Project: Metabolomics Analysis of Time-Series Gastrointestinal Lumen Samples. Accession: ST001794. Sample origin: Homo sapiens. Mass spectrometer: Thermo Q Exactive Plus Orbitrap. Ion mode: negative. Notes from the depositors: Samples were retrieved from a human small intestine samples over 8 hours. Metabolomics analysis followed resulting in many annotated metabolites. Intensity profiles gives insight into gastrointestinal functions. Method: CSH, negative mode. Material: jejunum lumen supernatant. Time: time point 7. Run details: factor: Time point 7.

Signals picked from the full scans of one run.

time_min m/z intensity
11.60 274.971 6.8e4
11.60 212.096 2.3e5
11.60 418.912 7.2e4
11.61 215.003 3.8e5
11.61 224.022 2.8e5
11.61 138.018 7.8e4
11.61 210.931 6.6e4
11.62 140.986 3.7e5
11.62 348.965 2.8e5
11.62 248.996 2.4e5
11.62 240.105 8.5e4
11.63 212.127 6.8e5
11.63 158.970 7.2e4
11.63 294.077 6.7e4
11.63 292.010 1.8e5
11.63 334.949 1.7e5
11.63 262.926 7.2e4
11.64 398.986 2.9e5
11.64 430.968 1.8e5
11.64 176.982 1.7e5
11.64 211.066 1.3e5
11.64 466.972 7.6e4
11.64 185.046 7.6e4
11.65 414.997 1.9e5
11.66 404.950 7.2e4
11.66 211.226 2.5e5
11.67 384.970 1.9e5
11.67 196.024 1.5e5
11.68 217.007 8.0e4
11.69 468.969 1.5e5
11.69 234.981 7.7e4
11.69 364.978 6.9e4
11.70 440.996 5.4e5
11.70 362.981 3.5e5
11.70 427.017 2.8e5
11.70 210.058 2.8e5
11.70 374.013 2.7e5
11.70 141.010 2.3e5
11.70 394.287 2.2e5
11.70 508.984 2.1e5
11.70 463.011 2.0e5
11.70 347.010 1.6e5
11.70 494.920 1.3e5
11.70 605.003 8.6e4
11.70 469.028 6.8e5
11.70 481.329 4.0e5
11.70 368.246 4.0e5
11.70 141.046 3.9e5
11.70 469.264 3.6e5
11.70 537.015 2.7e5
11.70 450.314 2.2e5
11.70 118.968 2.2e5
11.70 551.031 2.1e5
11.70 439.283 2.1e5
11.70 482.985 1.9e5
11.70 445.352 1.6e5
11.70 391.429 1.4e5
11.70 331.036 7.9e4
11.71 429.013 8.0e4
11.71 472.956 7.2e4
11.72 198.974 1.3e5
11.72 396.970 8.5e4
11.72 233.923 6.8e4
11.73 282.975 6.7e4
11.73 344.134 4.2e5
11.73 280.978 2.5e5
11.73 212.050 2.3e5
11.73 508.374 1.9e5
11.73 359.030 1.6e5
11.73 394.262 7.3e4
11.74 331.266 6.9e5
11.74 155.945 1.8e5
11.74 455.049 8.5e4
11.74 255.153 7.9e4
11.75 138.018 9.5e4
11.76 359.152 3.4e5
11.76 194.987 2.8e5
11.76 405.302 2.6e5
11.76 365.266 2.4e5
11.76 357.282 1.7e5
11.76 215.081 1.6e5
11.76 298.129 6.3e5
11.76 212.093 5.6e5
11.76 577.413 4.3e5
11.76 356.280 3.0e5
11.76 363.256 2.7e5
11.76 300.125 1.9e5
11.76 226.053 1.9e5
11.76 379.279 1.8e5
11.76 148.112 1.8e5
11.76 185.046 1.8e5
11.76 144.110 1.7e5
11.76 186.038 1.7e5
11.76 533.405 1.6e5
11.76 380.271 7.7e4
11.77 236.970 4.7e5
11.77 269.087 4.2e5
11.77 135.034 3.3e5
11.77 352.212 2.5e5
11.77 272.095 2.4e5
11.77 211.226 2.2e5
11.77 330.963 1.9e5
11.77 167.035 9.5e4
11.77 302.088 9.0e4
11.78 212.099 2.2e5
11.78 258.079 8.1e4
11.79 316.103 5.7e5
11.79 381.008 5.2e5
11.79 306.026 3.7e5
11.79 262.975 3.3e5
11.79 274.180 2.8e5
11.79 225.110 2.7e5
11.79 341.126 2.4e5
11.79 372.274 2.0e5
11.79 454.953 1.9e5
11.79 209.066 1.9e5
11.79 277.027 1.6e5
11.79 292.191 1.6e5
11.79 494.968 1.5e5
11.79 375.177 1.5e5
11.79 434.980 1.5e5
11.79 318.979 1.4e5
11.79 302.968 8.9e4
11.79 235.979 7.9e4
11.79 174.112 8.2e4
11.80 391.146 1.8e5
11.80 146.023 1.5e5
11.80 232.170 7.2e4
11.81 344.978 6.2e5
11.81 383.174 3.0e5
11.81 412.966 2.5e5
11.81 211.224 2.5e5
11.81 212.928 2.4e5
11.81 468.969 9.0e4
11.81 409.306 7.4e4
11.82 507.373 6.3e5
11.82 256.082 3.5e5
11.82 126.091 3.4e5
11.82 294.179 2.4e5
11.82 213.022 1.3e5
11.82 158.125 7.6e4
11.82 270.974 7.3e4
11.82 141.046 3.4e5
11.82 672.415 1.7e5
11.82 233.154 1.4e5
11.82 433.351 9.0e4
11.82 332.270 9.0e4
11.82 360.146 8.8e4
11.83 141.009 2.8e5
11.83 281.248 1.8e5
11.83 435.340 8.0e4
11.83 300.008 7.7e4
11.83 535.366 7.6e4
11.84 230.048 5.9e5
11.84 379.267 4.7e5
11.84 141.052 4.4e5
11.84 465.324 4.3e5
11.84 619.460 3.9e5
11.84 405.303 3.3e5
11.84 240.105 2.5e5
11.84 391.317 2.0e5
11.84 843.889 1.7e5
11.84 403.305 9.4e4
11.84 126.344 9.1e4
11.84 389.289 7.9e4
11.84 333.262 7.8e4
11.85 777.590 3.0e5
11.85 115.075 7.6e4
11.85 234.981 7.2e4
11.85 449.311 7.7e5
11.85 137.026 2.1e5
11.85 426.932 1.6e5
11.86 159.974 2.8e5
11.86 344.930 1.6e5
11.86 234.920 7.1e4
11.87 213.089 2.0e5
11.87 304.210 1.7e5
11.87 332.994 1.5e5
11.88 154.995 2.1e5
11.88 276.942 1.7e5
11.88 115.919 1.3e5
11.89 316.984 2.8e5
11.89 429.013 6.8e4
11.89 208.933 1.5e5
11.89 213.136 1.5e5
11.90 418.966 8.4e4
11.91 118.028 2.7e5
11.91 141.047 2.3e5
11.91 314.927 1.5e5
11.91 414.997 1.5e5
11.91 409.243 8.1e4
11.92 1001.804 3.4e5
11.92 140.986 2.8e5
11.92 820.641 2.4e5
11.92 440.948 7.3e4
11.92 137.034 7.0e4
11.92 470.031 6.9e4
11.92 430.968 1.8e5
11.92 262.020 1.7e5
11.92 551.031 1.7e5
